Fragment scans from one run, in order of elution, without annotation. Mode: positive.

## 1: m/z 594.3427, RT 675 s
576.5295 100
290.2831 44
558.5251 34
286.2744 25
395.1781 15
356.3673 14
273.2565 13
276.2670 10
308.2964 9
291.2703 9
60.0833 6
95.0858 6
364.3237 6
546.5162 6
282.2665 5
97.1019 5
282.2735 5
356.0782 5
105.0697 4
382.3349 4
119.0837 3

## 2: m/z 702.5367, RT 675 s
666.5999 100
667.6111 66
384.3274 37
386.3427 27
385.3310 25
401.3527 24
685.6238 23
402.3574 22
684.6103 21
403.3683 13
355.3010 5
639.5773 4
702.5320 4
105.0707 3

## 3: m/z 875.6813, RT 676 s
645.6265 100
681.6485 76
875.6786 75
663.6584 22
195.0383 18
663.6383 16
696.6063 10
681.6043 10
816.6259 9
381.3753 8
283.0279 5
816.6667 5
696.5856 4
660.6190 4
346.2583 4

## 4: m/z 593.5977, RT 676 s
593.6031 100
355.3783 73
352.2617 38
290.2838 20
576.5371 15
558.5223 15
281.2736 14
100.1149 13
576.4472 10
576.4777 10
575.5218 10
151.1521 8
338.3379 8
282.0511 7
273.2679 7
576.5514 5
101.1131 4

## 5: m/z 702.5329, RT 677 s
666.5986 100
667.6126 62
384.3257 34
385.3299 28
386.3404 26
685.6229 25
402.3560 24
401.3521 23
684.6094 15
403.3682 12
355.2972 4
105.0704 4
356.3031 3

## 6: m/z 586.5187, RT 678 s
568.5578 100
569.4210 97
133.0833 50
449.4252 34
568.5227 32
89.0630 27
163.0755 26
243.2336 25
300.2572 23
107.0465 22
109.1000 20
568.5345 19
195.0348 19
133.0637 19
189.0863 19
277.1201 18
266.2899 18
262.2168 18
232.2123 16
116.9706 15
285.2926 14
284.2998 14
569.4020 13
507.3912 12
269.1156 11
177.1187 11
381.2881 11
95.0845 11
145.0687 10
298.2854 9
117.0913 9
239.2536 8
302.2962 7
69.0723 7
551.5182 6
119.0889 6

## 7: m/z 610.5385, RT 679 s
575.4995 100
355.0709 76
356.0704 57
281.0522 39
221.0883 29
267.0023 27
325.2807 25
592.5729 24
466.4628 16
282.0555 16
339.2814 14
575.5540 13
610.5350 12
73.0479 11
326.9701 11
415.0367 11
311.2575 9
310.3159 7
147.0672 6
400.9831 5
401.0012 5
356.0920 5
268.0052 4
592.5477 4
416.0411 3
354.3211 3

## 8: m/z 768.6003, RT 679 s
579.5461 100
750.5848 44
307.1925 34
683.5645 33
633.4822 32
751.6145 26
750.5964 26
393.3546 25
495.3874 21
276.2673 21
396.1772 19
395.1761 19
732.6818 17
669.6038 17
575.4984 15
409.3899 13
645.6293 12
325.1796 12
289.1789 11
123.1059 11
709.6719 9
689.5952 8
100.1109 3

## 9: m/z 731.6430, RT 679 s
668.6153 100
686.6265 31
387.3446 25
386.3419 21
385.3294 19
402.3568 12
384.3267 12
696.6400 11
404.3749 11
401.3507 9
731.6528 9
667.6160 9
403.3672 7
714.6643 6
414.3744 5
695.6349 5
415.3709 3
105.0699 3

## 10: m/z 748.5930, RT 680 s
667.6024 100
703.6176 61
748.5959 25
385.3287 21
551.4984 18
402.3569 18
386.3328 15
666.6060 13
685.6030 13
384.3210 12
327.2902 11
403.3619 11
299.2566 11
702.6173 8
401.3542 7
184.0733 6
731.5366 5
685.6266 4
665.6011 4
568.5445 3

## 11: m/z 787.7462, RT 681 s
787.7365 100
724.6803 96
742.6769 73
384.3318 70
102.1307 39
402.3568 36
443.4167 25
386.3573 23
354.2996 22
116.9675 6

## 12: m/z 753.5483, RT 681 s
753.5423 100
384.3166 24
665.6128 19
384.3322 18
401.3448 13
665.5612 9
409.3781 5
676.6704 5
309.2045 4
355.3004 4
483.3142 4
386.3253 3
736.6472 3
149.1298 3
187.1403 2
367.3003 2
109.1014 2
207.1409 2
667.6110 1
363.2821 1

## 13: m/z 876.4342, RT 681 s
646.6410 100
682.6461 62
664.6331 24
682.6859 22
195.0327 7
251.0990 4

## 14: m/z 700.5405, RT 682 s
665.5948 100
384.3271 34
401.3503 28
683.6064 24
664.5775 9
664.6183 8
615.4954 6
355.3029 5
682.6398 5
641.6055 5
385.3281 5
386.3401 4
682.5959 4
682.5417 3
632.5619 3

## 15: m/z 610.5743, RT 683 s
575.5020 100
592.5650 78
355.0704 52
610.5742 39
356.0719 37
311.2593 29
339.2881 24
266.9978 21
281.0517 16
221.0825 15
267.9981 10
222.0848 10
574.5495 10
282.0489 8
338.3455 8
320.3277 7
325.2734 7
147.0656 6
73.0479 6
575.5453 5
593.5571 4
490.0662 4
401.9740 4
407.3601 3
401.9929 3
547.5102 3

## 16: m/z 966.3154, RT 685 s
966.3105 100
355.0706 92
429.0919 86
341.0199 49
371.0964 44
445.1214 32
889.2338 30
889.2598 26
281.0499 25
646.6414 19
647.6174 18
646.6147 16
371.1118 12
947.8926 12
503.0985 11
648.6355 10
947.8794 10
519.1454 9
647.6503 8
221.0843 8
445.1024 8
948.9160 7
723.6104 6
401.3469 6
665.6475 6
207.0296 6
297.0797 5
503.0886 5
147.0667 5
889.1888 5
266.9993 4
648.5984 3

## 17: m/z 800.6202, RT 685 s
665.5946 100
701.6137 47
339.2890 37
401.3521 30
384.3239 25
603.5303 19
683.6039 19
800.6096 15
523.4721 8
184.0734 7
621.5478 6
100.1137 5
723.6714 4
665.6621 4
603.5593 4
723.7047 3

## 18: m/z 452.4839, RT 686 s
80.0495 100
228.2291 49
284.2893 45
200.2012 40
133.0661 14
89.0590 12
71.0495 7

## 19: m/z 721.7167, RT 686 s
668.6055 100
703.7037 39
704.6204 29
686.6103 21
403.3524 18
721.7201 17
386.3269 16
703.7365 14
384.3234 13
704.6627 13
423.3622 12
402.3516 10
439.4630 9
566.5154 9
387.3459 8
704.6977 7
404.3610 7
385.3318 6
666.5780 6
666.6098 6
387.3246 6
381.3875 5
364.3503 5
642.4785 4
184.0713 4
542.5136 4
146.0994 3
385.3134 3

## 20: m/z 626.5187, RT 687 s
608.5572 100
298.3084 62
280.2997 35
343.1919 32
609.4891 31
590.5585 15
581.5011 14
590.5283 13
163.0760 12
609.4570 11
273.1161 10
411.3588 9
217.1111 9
283.2649 9
343.1678 8
609.5529 7
237.1421 7
219.1460 7
81.0722 5
310.2834 5
135.1151 5
111.1169 5
97.1078 4
328.2780 4

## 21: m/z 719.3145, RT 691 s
666.5979 100
702.6186 55
385.3286 29
684.6061 22
402.3558 21
384.3264 16
401.3505 13
665.5939 6
719.3168 4

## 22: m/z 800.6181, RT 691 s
665.5933 100
800.6152 81
701.6147 59
339.2889 40
603.5273 34
184.0729 31
401.3487 29
384.3251 26
683.6060 19
523.4669 6
621.5412 5
100.1125 4
355.2988 3

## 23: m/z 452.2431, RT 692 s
80.0498 100
367.1388 38
89.0564 13
133.0588 6

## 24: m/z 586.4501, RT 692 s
133.0874 100
586.4476 82
133.0689 57
568.5578 54
568.5720 54
89.0583 54
243.2289 47
107.0527 47
541.5156 35
45.0364 28
313.2716 27
239.1140 23
163.0838 19
285.2690 13
177.1057 10
163.0748 10

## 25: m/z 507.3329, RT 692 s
507.3259 100
116.9677 21
395.1738 8
195.0310 4
60.0804 3

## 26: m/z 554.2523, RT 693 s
536.5436 100
80.0508 23
284.3000 17
298.2661 12
282.2879 10
355.0743 10
107.0493 7
536.5927 7
163.0766 7
266.2861 5
146.0687 5
109.1023 4
165.0767 4
164.0783 4
280.3037 3
97.1063 3

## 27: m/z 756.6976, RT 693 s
756.7063 100
639.5775 51
665.6472 31
693.6727 28
397.3846 24
401.3453 22
711.5967 22
697.6531 21
386.3441 21
683.6115 21
639.6033 20
358.3047 20
74.0980 20
100.1166 16
646.6184 14
693.6262 7
667.5977 7
646.6364 7
414.3794 5

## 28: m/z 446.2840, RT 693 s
74.0980 100
86.0982 47
46.0690 30
60.0834 16
91.0582 16
133.0643 15
130.1172 5
75.0406 4

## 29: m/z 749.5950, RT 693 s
668.6053 100
704.6273 62
666.6052 56
664.4523 45
386.3330 44
686.6006 25
402.3472 23
387.3297 17
667.5953 16
403.3599 16
195.0402 15
552.5101 14
668.6405 13
667.6157 13
749.5995 13
686.6400 11
385.3207 11
703.6381 9
401.3674 9
577.5295 8
401.3490 7
696.6377 7
668.5743 7
356.2991 7
335.1240 6
313.2787 6
551.5046 6
387.3455 5
385.3496 5
384.3153 5
704.5964 5
384.3341 4
580.5238 4
670.6429 3

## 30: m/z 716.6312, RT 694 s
704.6134 100
639.5866 50
681.6140 31
401.3493 30
663.5831 29
384.3253 24
657.6031 17
375.3351 16
704.5827 14
355.3000 13
386.3324 13
358.3080 12
698.6429 12
386.3472 8
699.5986 8
667.5838 8
667.6495 8
388.3573 7
403.3506 6
204.0844 6
639.5402 5
399.3487 5
699.6318 5
698.5963 5
382.3123 4
105.0726 4
385.3268 3
663.5464 3

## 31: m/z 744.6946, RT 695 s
667.6141 100
386.3448 35
685.6224 35
384.3244 29
401.3534 26
744.6979 23
403.3673 19
685.5884 8
663.5756 7
667.6669 4

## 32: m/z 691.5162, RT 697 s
151.0615 100
691.5153 66

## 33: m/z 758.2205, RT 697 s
758.2218 100
281.0521 58
503.1046 31
341.0165 26
429.0880 21
415.0376 15
355.0703 14
221.0842 12
147.0657 8
207.0324 6
326.9654 5
266.9981 4
695.6446 4
73.0482 3
295.1027 3
475.0034 2
324.9913 2

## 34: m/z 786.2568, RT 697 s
786.2534 100
102.1283 43
341.0272 35
281.0542 33
221.0852 23
668.5961 17
565.5121 16
46.0693 16
414.2853 14
266.9955 11
683.6047 9
667.6458 9
105.0653 7
385.3335 7
122.0986 5
669.6381 4
645.6354 4
147.0654 4
386.3365 3
86.0982 2

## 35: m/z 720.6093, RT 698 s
667.6008 100
720.6058 81
703.6262 42
385.3249 20
386.3309 18
402.3557 16
685.6161 15
401.3508 10
403.3580 9
384.3262 8
665.5987 6
685.5865 4

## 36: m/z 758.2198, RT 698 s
758.2191 100
281.0512 53
503.1044 31
341.0185 27
429.0867 24
415.0367 16
355.0686 15
221.0849 11
147.0653 8
326.9635 6
207.0319 5
267.0006 3
295.1028 3
73.0488 3
400.9838 2
667.6193 2

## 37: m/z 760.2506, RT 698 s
665.5957 100
701.6142 55
384.3250 31
281.0512 30
401.3515 26
683.6016 25
505.1026 21
283.0496 18
282.0521 13
341.0167 11
343.0141 10
431.0843 10
417.0339 8
342.0161 8
429.0903 7
221.0847 7
355.0709 7
147.0658 6
504.1082 6
503.1078 6
357.0714 6
415.0356 5
430.0884 4
356.0653 4
416.0343 4
326.9630 4
207.0339 4

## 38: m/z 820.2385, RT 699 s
80.0499 100
685.6323 52
386.3272 26
401.3507 13
667.6148 13
122.0956 11

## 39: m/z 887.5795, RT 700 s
887.5704 100
591.2546 56
609.2693 17
869.5542 14
531.2314 10
559.2310 6
609.3011 5
608.2678 4
675.6791 3
869.5049 2
535.2247 2
531.2530 2
819.5945 2

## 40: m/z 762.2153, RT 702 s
667.6049 100
762.2225 47
703.6221 39
666.6025 24
745.3634 23
385.3290 20
685.6179 20
702.6165 20
402.3545 19
384.3277 15
684.6239 15
283.0491 13
666.5805 11
373.1867 10
403.3598 9
281.0543 9
431.0984 9
313.2689 8
717.6227 8
282.0557 7
703.6507 6
357.0681 6
665.6010 6
505.1141 5
703.6747 5
565.5200 5
284.0454 5
343.0103 4
401.3430 4
326.9667 4
545.2639 4
390.2209 4
173.0811 4
433.0866 4
417.0350 3
342.0193 3

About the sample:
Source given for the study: unidentified soil organisms
MS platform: TripleTOF 5600
Material: soil
Method: positive mode, TripleTOF 5600
Dataset: Nitrogen deposition soil samples
Accession: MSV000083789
